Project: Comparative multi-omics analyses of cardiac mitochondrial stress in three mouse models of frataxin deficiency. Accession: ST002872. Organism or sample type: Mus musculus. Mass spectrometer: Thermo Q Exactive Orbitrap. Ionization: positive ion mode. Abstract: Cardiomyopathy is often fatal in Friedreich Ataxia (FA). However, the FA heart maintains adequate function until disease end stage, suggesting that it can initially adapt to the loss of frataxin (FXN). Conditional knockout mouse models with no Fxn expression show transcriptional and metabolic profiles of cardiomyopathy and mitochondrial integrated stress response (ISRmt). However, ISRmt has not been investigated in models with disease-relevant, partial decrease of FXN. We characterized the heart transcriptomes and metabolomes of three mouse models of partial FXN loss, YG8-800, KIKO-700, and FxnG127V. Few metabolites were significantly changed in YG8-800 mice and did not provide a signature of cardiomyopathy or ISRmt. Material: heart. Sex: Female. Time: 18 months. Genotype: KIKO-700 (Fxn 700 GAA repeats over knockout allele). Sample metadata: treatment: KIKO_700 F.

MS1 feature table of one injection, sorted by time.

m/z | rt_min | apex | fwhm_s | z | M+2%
496.304 | 2.24 | 3.3e5 | 22 | 2 | -
186.995 | 2.24 | 1.8e5 | 8 | - | -
358.244 | 2.24 | 1.8e5 | 15 | - | -
521.257 | 2.24 | 1.7e5 | 14 | 1 | -
565.283 | 2.24 | 1.7e5 | 14 | 1 | -
481.262 | 2.24 | 1.6e5 | 10 | 1 | -
347.204 | 2.24 | 1.4e5 | 10 | - | -
400.342 | 2.24 | 1.3e5 | 19 | 1 | -
653.336 | 2.24 | 1.2e5 | 13 | 1 | -
270.191 | 2.24 | 1.1e5 | 15 | - | -
237.170 | 2.24 | 1.0e5 | 8 | - | -
525.288 | 2.24 | 1.0e5 | 10 | 1 | -
569.316 | 2.24 | 9.9e4 | 10 | - | -
410.275 | 2.24 | 9.4e4 | 11 | - | -
452.278 | 2.24 | 9.4e4 | 23 | - | -
497.236 | 2.24 | 9.3e4 | 9 | - | -
588.359 | 2.24 | 9.0e4 | 14 | - | -
541.262 | 2.24 | 8.7e4 | 10 | - | -
232.118 | 2.24 | 8.2e4 | 10 | - | -
268.176 | 2.24 | 7.8e4 | 9 | - | -
585.288 | 2.24 | 6.7e4 | 8 | - | -
504.338 | 2.24 | 6.6e4 | 14 | - | -
510.356 | 2.24 | 6.5e4 | 19 | - | -
196.170 | 2.24 | 6.4e4 | 10 | - | -
357.200 | 2.24 | 6.3e4 | 13 | - | -
336.257 | 2.24 | 5.3e4 | 10 | - | -
581.257 | 2.24 | 5.3e4 | 10 | - | -
306.191 | 2.24 | 5.1e4 | 13 | - | -
246.170 | 2.24 | 4.4e4 | 17 | - | -
165.066 | 2.24 | 3.9e4 | 54 | - | -
453.209 | 2.26 | 1.2e5 | 11 | - | -
424.342 | 2.26 | 6.8e4 | 17 | - | -
228.159 | 2.26 | 4.7e4 | 6 | - | -
625.283 | 2.26 | 4.4e4 | 8 | - | -
108.068 | 2.26 | 3.8e4 | 176 | - | -
544.338 | 2.28 | 1.2e5 | 18 | 1 | -
460.312 | 2.28 | 1.2e5 | 13 | - | -
313.181 | 2.28 | 1.1e5 | 10 | - | -
190.123 | 2.28 | 1.1e5 | 13 | - | -
474.793 | 2.28 | 1.0e5 | 22 | - | -
226.165 | 2.28 | 8.1e4 | 6 | - | -
258.170 | 2.28 | 8.1e4 | 13 | - | -
302.269 | 2.28 | 3.9e4 | 18 | - | -
180.102 | 2.28 | 3.6e4 | 10 | - | -
297.191 | 2.28 | 3.4e4 | 6 | - | -
437.236 | 2.30 | 1.9e5 | 13 | - | -
192.138 | 2.30 | 8.9e4 | 26 | - | -
415.253 | 2.30 | 8.7e4 | 12 | - | -
196.118 | 2.30 | 8.1e4 | 9 | - | -
158.118 | 2.30 | 6.7e4 | 25 | - | -
522.357 | 2.30 | 6.6e4 | 20 | - | -
162.128 | 2.30 | 5.0e4 | 12 | - | -
224.149 | 2.30 | 4.9e4 | 5 | - | -
430.266 | 2.30 | 3.9e4 | 17 | - | -
180.066 | 2.30 | 3.3e4 | 172 | - | -
398.327 | 2.32 | 1.3e5 | 20 | - | -
314.217 | 2.32 | 1.2e5 | 15 | - | -
246.152 | 2.32 | 8.9e4 | 9 | - | -
179.091 | 2.32 | 7.2e4 | 8 | - | -
218.139 | 2.32 | 6.3e4 | 10 | - | -
226.180 | 2.32 | 3.9e4 | 8 | - | -
194.085 | 2.32 | 3.7e4 | 10 | - | -
142.061 | 2.32 | 2.9e4 | 163 | - | -
371.228 | 2.35 | 2.3e5 | 10 | - | -
396.311 | 2.35 | 2.0e5 | 15 | 1 | -
238.201 | 2.35 | 1.5e5 | 9 | - | -
477.231 | 2.35 | 1.4e5 | 14 | - | -
500.307 | 2.35 | 1.1e5 | 14 | - | -
223.154 | 2.35 | 9.0e4 | 15 | - | -
207.124 | 2.35 | 5.4e4 | 163 | - | -
483.328 | 2.35 | 4.1e4 | 19 | - | -
393.209 | 2.37 | 3.2e5 | 10 | 1 | -
416.285 | 2.37 | 2.0e5 | 12 | - | -
372.310 | 2.37 | 1.7e5 | 18 | 1 | -
409.183 | 2.37 | 1.6e5 | 9 | - | -
352.233 | 2.37 | 7.4e4 | 12 | - | -
331.259 | 2.37 | 5.7e4 | 6 | - | -
135.102 | 2.37 | 5.6e4 | 12 | - | -
177.065 | 2.37 | 3.8e4 | 27 | - | -
372.259 | 2.39 | 3.6e5 | 9 | 1 | -
365.157 | 2.39 | 1.7e5 | 9 | - | -
456.281 | 2.39 | 1.4e5 | 10 | 1 | -
433.205 | 2.39 | 1.0e5 | 10 | - | -
267.180 | 2.39 | 9.0e4 | 15 | - | -
411.223 | 2.39 | 9.0e4 | 12 | - | -
253.165 | 2.39 | 9.0e4 | 9 | - | -
172.133 | 2.39 | 6.1e4 | 27 | - | -
148.112 | 2.39 | 5.7e4 | 10 | - | -
214.144 | 2.39 | 3.8e4 | 15 | - | -
294.228 | 2.39 | 3.5e4 | 108 | - | -
153.102 | 2.39 | 3.4e4 | 35 | - | -
178.123 | 2.41 | 1.9e5 | 14 | - | -
100.112 | 2.41 | 1.6e5 | 30 | - | -
482.324 | 2.41 | 1.3e5 | 22 | - | -
156.138 | 2.41 | 1.3e5 | 12 | - | -
289.162 | 2.41 | 5.4e4 | 9 | - | -
225.196 | 2.41 | 4.3e4 | 61 | - | -
412.254 | 2.43 | 9.7e4 | 12 | - | -
262.238 | 2.43 | 8.1e4 | 13 | - | -
506.317 | 2.43 | 4.4e4 | 12 | - | -
208.133 | 2.43 | 4.2e4 | 23 | - | -
166.123 | 2.43 | 4.0e4 | 19 | - | -
212.165 | 2.43 | 3.6e4 | 14 | - | -
358.295 | 2.43 | 3.4e4 | 14 | - | -
188.107 | 2.43 | 2.9e4 | 9 | - | -
384.223 | 2.45 | 2.4e5 | 13 | 1 | -
367.196 | 2.45 | 1.3e5 | 12 | - | -
321.131 | 2.45 | 9.9e4 | 12 | - | -
462.291 | 2.45 | 7.4e4 | 13 | - | -
179.128 | 2.45 | 5.5e4 | 8 | - | -
200.128 | 2.45 | 5.2e4 | 16 | - | -
262.111 | 2.45 | 3.8e4 | 8 | - | -
187.144 | 2.48 | 1.2e5 | 12 | - | -
389.178 | 2.50 | 7.8e4 | 12 | - | -
199.144 | 2.50 | 7.5e4 | 14 | - | -
244.227 | 2.50 | 4.6e4 | 26 | - | -
231.120 | 2.50 | 3.8e4 | 9 | - | -
440.337 | 2.50 | 3.8e4 | 23 | - | -
199.108 | 2.50 | 3.6e4 | 35 | - | -
338.217 | 2.50 | 2.9e4 | 9 | - | -
209.138 | 2.52 | 1.4e5 | 10 | - | -
418.265 | 2.52 | 1.3e5 | 12 | 1 | -
356.280 | 2.52 | 5.0e4 | 16 | - | -
254.196 | 2.52 | 4.9e4 | 5 | - | -
366.264 | 2.52 | 4.7e4 | 17 | - | -
126.091 | 2.52 | 3.1e4 | 33 | - | -
423.220 | 2.52 | 3.1e4 | 9 | - | -
250.111 | 2.52 | 3.0e4 | 7 | - | -
96.056 | 2.52 | 2.8e4 | 161 | - | -
473.265 | 2.52 | 2.8e4 | 10 | - | -
348.326 | 2.54 | 9.8e4 | 30 | - | -
454.293 | 2.54 | 7.2e4 | 20 | - | -
368.228 | 2.54 | 6.1e4 | 12 | - | -
152.107 | 2.54 | 5.5e4 | 33 | - | -
343.295 | 2.54 | 5.4e4 | 13 | - | -
323.170 | 2.56 | 8.0e4 | 12 | - | -
260.095 | 2.56 | 5.0e4 | 8 | - | -
345.152 | 2.56 | 3.7e4 | 8 | - | -
148.076 | 2.56 | 3.4e4 | 14 | - | -
416.337 | 2.56 | 3.3e4 | 22 | - | -
277.105 | 2.58 | 1.4e5 | 8 | - | -
129.102 | 2.58 | 1.3e5 | 41 | - | -
186.113 | 2.58 | 1.1e5 | 18 | - | -
155.082 | 2.58 | 9.7e4 | 12 | - | -
320.295 | 2.58 | 7.8e4 | 29 | 1 | -
297.202 | 2.58 | 6.0e4 | 8 | - | -
190.144 | 2.58 | 5.5e4 | 10 | - | -
146.096 | 2.58 | 4.2e4 | 8 | - | -
114.070 | 2.58 | 3.8e4 | 35 | - | -
389.251 | 2.58 | 3.5e4 | 22 | - | -
89.073 | 2.58 | 3.1e4 | 8 | - | -
234.170 | 2.58 | 2.7e4 | 22 | - | -
160.097 | 2.61 | 3.1e5 | 9 | - | -
104.107 | 2.61 | 2.7e5 | 38 | - | -
164.107 | 2.61 | 1.8e5 | 13 | - | -
374.239 | 2.61 | 1.6e5 | 10 | 1 | -
174.149 | 2.61 | 1.4e5 | 9 | - | -
173.129 | 2.61 | 1.0e5 | 9 | - | -
412.306 | 2.61 | 9.4e4 | 22 | 1 | -
414.322 | 2.61 | 8.5e4 | 22 | 1 | -
246.243 | 2.61 | 8.4e4 | 27 | - | -
379.194 | 2.61 | 7.8e4 | 8 | - | -
340.197 | 2.61 | 5.4e4 | 14 | - | -
351.002 | 2.61 | 4.9e4 | 37 | - | -
357.212 | 2.61 | 4.6e4 | 12 | - | -
433.005 | 2.61 | 3.7e4 | 39 | - | -
214.141 | 2.61 | 3.6e4 | 5 | - | -
115.123 | 2.61 | 3.4e4 | 50 | - | -
238.165 | 2.61 | 3.4e4 | 10 | - | -
243.120 | 2.61 | 3.2e4 | 8 | - | -
108.081 | 2.61 | 2.8e4 | 95 | - | -
294.191 | 2.63 | 1.2e5 | 10 | 1 | -
340.248 | 2.63 | 9.8e4 | 16 | - | -
330.264 | 2.63 | 4.4e4 | 18 | - | -
153.139 | 2.63 | 4.2e4 | 18 | - | -
218.139 | 2.63 | 3.8e4 | 22 | - | -
230.102 | 2.65 | 5.4e4 | 12 | - | -
156.102 | 2.65 | 3.2e4 | 60 | - | -
180.102 | 2.67 | 6.7e4 | 16 | - | -
230.085 | 2.69 | 3.2e4 | 5 | - | -
335.168 | 2.72 | 1.4e5 | 9 | - | -
233.079 | 2.72 | 9.0e4 | 9 | - | -
133.086 | 2.72 | 6.5e4 | 9 | - | -
134.071 | 2.72 | 3.8e4 | 162 | - | -
358.243 | 2.72 | 3.1e4 | 8 | - | -
328.248 | 2.72 | 2.8e4 | 16 | - | -
181.097 | 2.72 | 2.7e4 | 154 | - | -
124.076 | 2.74 | 2.5e5 | 10 | - | -
220.118 | 2.74 | 1.8e5 | 9 | - | -
388.306 | 2.74 | 1.3e5 | 20 | 1 | -
330.212 | 2.74 | 1.2e5 | 10 | - | -
313.186 | 2.74 | 9.6e4 | 10 | - | -
232.986 | 2.74 | 9.3e4 | 9 | - | -
253.176 | 2.74 | 6.4e4 | 9 | - | -
274.012 | 2.74 | 5.8e4 | 8 | - | -
177.112 | 2.74 | 5.7e4 | 9 | - | -
279.144 | 2.74 | 3.5e4 | 13 | - | -
360.223 | 2.74 | 3.4e4 | 9 | - | -
122.547 | 2.74 | 3.4e4 | 13 | - | -
317.963 | 2.74 | 3.4e4 | 5 | - | -
89.060 | 2.74 | 2.8e4 | 9 | - | -
242.085 | 2.74 | 2.8e4 | 7 | - | -
204.106 | 2.76 | 1.3e5 | 9 | - | -
500.306 | 2.76 | 5.4e4 | 13 | - | -
174.113 | 2.76 | 5.1e4 | 13 | - | -
601.335 | 2.76 | 3.4e4 | 21 | - | -
81.047 | 2.76 | 3.2e4 | 8 | - | -
517.331 | 2.78 | 5.5e4 | 17 | - | -
195.088 | 2.78 | 3.5e4 | 172 | - | -
209.139 | 2.78 | 2.9e4 | 7 | - | -
216.123 | 2.80 | 3.6e5 | 11 | 1 | -
386.290 | 2.80 | 2.2e5 | 21 | 1 | -
172.097 | 2.80 | 2.1e5 | 11 | - | -
125.107 | 2.80 | 1.0e5 | 39 | - | -
232.044 | 2.80 | 8.8e4 | 8 | - | -
231.120 | 2.80 | 3.8e4 | 9 | - | -
200.145 | 2.80 | 3.7e4 | 9 | - | -
583.325 | 2.80 | 3.2e4 | 21 | - | -
239.079 | 2.82 | 3.4e5 | 8 | - | -
198.053 | 2.82 | 3.1e5 | 8 | - | -
226.084 | 2.82 | 2.0e5 | 8 | - | -
384.275 | 2.82 | 9.8e4 | 18 | 1 | -
244.035 | 2.82 | 3.8e4 | 7 | - | -
169.076 | 2.82 | 2.9e4 | 13 | - | -
464.284 | 2.82 | 2.7e4 | 13 | - | -
176.128 | 2.85 | 3.5e5 | 9 | 1 | -
314.233 | 2.85 | 2.0e5 | 16 | 1 | -
292.264 | 2.85 | 3.9e4 | 24 | - | -
262.111 | 2.85 | 3.8e4 | 7 | - | -
281.971 | 2.85 | 3.3e4 | 31 | - | -
189.074 | 2.87 | 1.2e5 | 8 | - | -
110.060 | 2.87 | 6.3e4 | 16 | - | -
211.112 | 2.87 | 4.7e4 | 8 | - | -
183.149 | 2.87 | 4.0e4 | 12 | - | -
291.142 | 2.89 | 2.1e5 | 8 | 1 | -
238.111 | 2.89 | 1.7e5 | 8 | - | -
302.233 | 2.89 | 1.2e5 | 13 | - | -
228.139 | 2.89 | 5.6e4 | 11 | - | -
384.223 | 2.89 | 3.1e4 | 7 | - | -
155.045 | 2.89 | 3.0e4 | 145 | - | -
172.119 | 2.89 | 2.8e4 | 11 | - | -
461.236 | 2.89 | 2.8e4 | 7 | - | -
266.196 | 2.89 | 2.7e4 | 11 | - | -
269.160 | 2.91 | 1.4e5 | 8 | - | -
286.186 | 2.91 | 8.1e4 | 8 | - | -
314.218 | 2.91 | 6.2e4 | 7 | - | -
227.176 | 2.91 | 5.9e4 | 9 | - | -
316.197 | 2.91 | 3.9e4 | 8 | - | -
456.281 | 2.91 | 3.3e4 | 9 | - | -
525.308 | 2.91 | 3.2e4 | 9 | - | -
147.092 | 2.91 | 2.7e4 | 59 | - | -
218.103 | 2.94 | 1.8e5 | 11 | - | -
143.082 | 2.94 | 1.1e5 | 9 | - | -
200.092 | 2.94 | 6.9e4 | 9 | - | -
232.191 | 2.94 | 5.6e4 | 9 | - | -
312.217 | 2.94 | 5.1e4 | 9 | - | -
210.113 | 2.94 | 4.5e4 | 12 | - | -
114.070 | 2.94 | 4.1e4 | 96 | - | -
272.295 | 2.94 | 2.9e4 | 13 | - | -
196.155 | 2.96 | 3.7e5 | 5 | - | -
300.200 | 2.96 | 3.0e5 | 7 | 1 | -
266.173 | 2.96 | 2.9e5 | 5 | - | -
206.175 | 2.96 | 1.8e5 | 7 | - | -
130.086 | 2.96 | 1.8e5 | 8 | - | -
298.201 | 2.96 | 1.4e5 | 7 | - | -
302.244 | 2.96 | 1.3e5 | 5 | - | -
198.185 | 2.96 | 1.1e5 | 5 | - | -
302.215 | 2.96 | 1.1e5 | 9 | - | -
289.249 | 2.96 | 1.1e5 | 5 | - | -
356.243 | 2.96 | 9.9e4 | 7 | - | -
190.107 | 2.96 | 9.0e4 | 50 | - | -
111.092 | 2.96 | 8.1e4 | 9 | - | -
300.217 | 2.96 | 7.9e4 | 9 | - | -
180.175 | 2.96 | 7.7e4 | 5 | - | -
169.134 | 2.96 | 7.3e4 | 7 | - | -
252.159 | 2.96 | 7.3e4 | 7 | - | -
332.072 | 2.96 | 7.2e4 | 7 | - | -
283.175 | 2.96 | 6.4e4 | 5 | - | -
196.097 | 2.96 | 6.2e4 | 7 | - | -
291.155 | 2.96 | 6.0e4 | 7 | - | -
133.086 | 2.96 | 5.1e4 | 4 | - | -
547.321 | 2.96 | 4.9e4 | 8 | - | -
531.310 | 2.96 | 4.8e4 | 5 | - | -
112.076 | 2.96 | 3.8e4 | 108 | - | -
143.118 | 2.96 | 3.8e4 | 182 | - | -
326.217 | 2.96 | 3.4e4 | 12 | - | -
274.165 | 2.96 | 2.9e4 | 12 | - | -
122.060 | 2.96 | 2.8e4 | 162 | - | -
190.180 | 2.98 | 3.7e5 | 9 | 1 | -
131.082 | 2.98 | 3.3e5 | 95 | - | -
161.092 | 2.98 | 2.8e5 | 5 | - | -
192.123 | 2.98 | 1.4e5 | 7 | - | -
516.300 | 2.98 | 1.3e5 | 11 | 1 | -
480.278 | 2.98 | 1.1e5 | 8 | 1 | -
264.232 | 2.98 | 1.1e5 | 14 | - | -
498.289 | 2.98 | 7.5e4 | 8 | - | -
204.123 | 2.98 | 5.8e4 | 24 | - | -
202.108 | 2.98 | 5.8e4 | 39 | - | -
298.186 | 2.98 | 4.8e4 | 13 | - | -
222.149 | 2.98 | 3.7e4 | 13 | - | -
402.285 | 2.98 | 3.7e4 | 5 | - | -
236.149 | 2.98 | 3.6e4 | 9 | - | -
271.166 | 2.98 | 3.4e4 | 125 | - | -
198.113 | 2.98 | 3.4e4 | 9 | - | -
346.259 | 2.98 | 3.3e4 | 7 | - | -
503.295 | 2.98 | 3.0e4 | 13 | - | -
140.070 | 2.98 | 2.9e4 | 18 | - | -
330.228 | 3.00 | 3.0e5 | 8 | 1 | -
274.184 | 3.00 | 1.8e5 | 9 | - | -
538.282 | 3.00 | 1.1e5 | 11 | 1 | -
265.139 | 3.00 | 9.5e4 | 7 | - | -
323.225 | 3.00 | 8.0e4 | 8 | - | -
248.164 | 3.00 | 6.3e4 | 11 | - | -
212.165 | 3.00 | 6.2e4 | 8 | - | -
560.264 | 3.00 | 5.5e4 | 12 | - | -
225.133 | 3.00 | 4.9e4 | 8 | - | -
183.113 | 3.00 | 3.9e4 | 32 | - | -
315.134 | 3.00 | 3.8e4 | 7 | - | -
206.140 | 3.00 | 3.7e4 | 34 | - | -
574.307 | 3.00 | 3.4e4 | 7 | - | -
328.212 | 3.00 | 3.3e4 | 5 | - | -
202.217 | 3.00 | 3.2e4 | 31 | - | -
442.338 | 3.02 | 1.9e5 | 7 | - | -
500.380 | 3.02 | 1.1e5 | 5 | - | -
384.295 | 3.02 | 8.9e4 | 7 | - | -
230.175 | 3.02 | 8.1e4 | 9 | - | -
490.286 | 3.02 | 7.1e4 | 8 | - | -
132.077 | 3.02 | 6.4e4 | 9 | - | -
518.319 | 3.02 | 2.7e4 | 8 | - | -
147.077 | 3.04 | 3.5e4 | 58 | - | -
270.191 | 3.04 | 3.2e4 | 8 | - | -
155.118 | 3.07 | 1.2e5 | 24 | - | -
128.954 | 3.07 | 8.9e4 | 31 | - | -
131.118 | 3.07 | 6.2e4 | 172 | - | -
114.062 | 3.07 | 4.1e4 | 18 | - | -
157.097 | 3.07 | 3.6e4 | 140 | - | -
245.059 | 3.07 | 3.5e4 | 15 | - | -
300.093 | 3.11 | 4.6e4 | 24 | - | -
114.063 | 3.22 | 3.1e4 | 10 | - | -
123.049 | 3.26 | 6.9e4 | 18 | - | -
446.260 | 3.26 | 4.7e4 | 30 | - | -
382.016 | 3.26 | 3.5e4 | 37 | - | -
211.119 | 3.31 | 4.0e4 | 35 | - | -
87.092 | 3.31 | 3.5e4 | 81 | - | -
123.050 | 3.33 | 1.5e5 | 10 | - | -
206.190 | 3.33 | 7.6e4 | 31 | - | -
262.191 | 3.33 | 4.6e4 | 42 | - | -
272.186 | 3.33 | 4.3e4 | 52 | - | -
416.374 | 3.33 | 3.5e4 | 107 | - | -
164.107 | 3.33 | 3.5e4 | 34 | - | -
146.980 | 3.35 | 4.2e4 | 74 | - | -
163.087 | 3.35 | 2.9e4 | 83 | - | -
123.061 | 3.37 | 8.7e4 | 26 | - | -
123.064 | 3.37 | 3.8e4 | 23 | - | -
164.136 | 3.37 | 2.9e4 | 139 | - | -
123.046 | 3.37 | 2.7e4 | 23 | - | -
124.052 | 3.39 | 2.3e5 | 12 | 1 | -
123.051 | 3.39 | 2.0e5 | 16 | - | -
360.034 | 3.42 | 7.6e4 | 35 | - | -
146.060 | 3.42 | 4.7e4 | 34 | - | -
122.547 | 3.42 | 4.5e4 | 7 | - | -
250.217 | 3.44 | 4.0e4 | 41 | - | -
198.168 | 3.44 | 3.2e4 | 167 | - | -
208.155 | 3.44 | 3.0e4 | 49 | - | -
123.038 | 3.44 | 2.7e4 | 13 | - | -
198.011 | 3.46 | 6.6e4 | 113 | - | -
146.074 | 3.46 | 5.6e4 | 20 | - | -
140.071 | 3.46 | 3.9e4 | 57 | - | -
165.085 | 3.46 | 2.8e4 | 18 | - | -
119.061 | 3.48 | 1.2e5 | 27 | - | -
217.105 | 3.48 | 3.4e4 | 27 | - | -
118.065 | 3.48 | 3.0e4 | 42 | - | -
263.055 | 3.48 | 2.9e4 | 25 | - | -
473.265 | 3.48 | 2.9e4 | 53 | - | -
260.171 | 3.48 | 2.8e4 | 47 | - | -
220.170 | 3.50 | 4.2e4 | 30 | - | -
79.041 | 3.50 | 3.5e4 | 27 | - | -
685.204 | 3.50 | 2.9e4 | 154 | - | -
204.087 | 3.50 | 2.7e4 | 47 | - | -
164.082 | 3.52 | 2.6e5 | 23 | - | -
273.167 | 3.52 | 7.3e4 | 32 | - | -
220.082 | 3.52 | 3.3e4 | 30 | - | -
231.143 | 3.55 | 3.6e4 | 148 | - | -
760.221 | 3.55 | 3.3e4 | 65 | - | -
153.102 | 3.55 | 3.3e4 | 107 | - | -
123.059 | 3.57 | 1.8e5 | 26 | - | -
172.040 | 3.57 | 1.7e5 | 26 | - | -
550.629 | 3.57 | 4.6e4 | 70 | - | -
150.078 | 3.57 | 3.8e4 | 54 | - | -
128.046 | 3.57 | 3.7e4 | 168 | - | -
154.050 | 3.59 | 1.4e5 | 29 | - | -
148.085 | 3.59 | 6.9e4 | 24 | - | -
393.298 | 3.59 | 6.5e4 | 70 | - | -
146.086 | 3.59 | 5.6e4 | 24 | - | -
147.079 | 3.59 | 4.5e4 | 13 | - | -
159.100 | 3.59 | 3.4e4 | 176 | - | -
132.077 | 3.61 | 9.6e4 | 5 | - | -
163.050 | 3.61 | 4.0e4 | 166 | - | -
168.102 | 3.61 | 3.9e4 | 35 | - | -
175.048 | 3.63 | 9.8e4 | 24 | - | -
